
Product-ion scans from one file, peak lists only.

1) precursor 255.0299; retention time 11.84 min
<msms>
<pt mz="171.0449" intensity="1"/>
<pt mz="183.0453" intensity="2"/>
<pt mz="227.0350" intensity="21"/>
<pt mz="255.0300" intensity="100"/>
</msms>
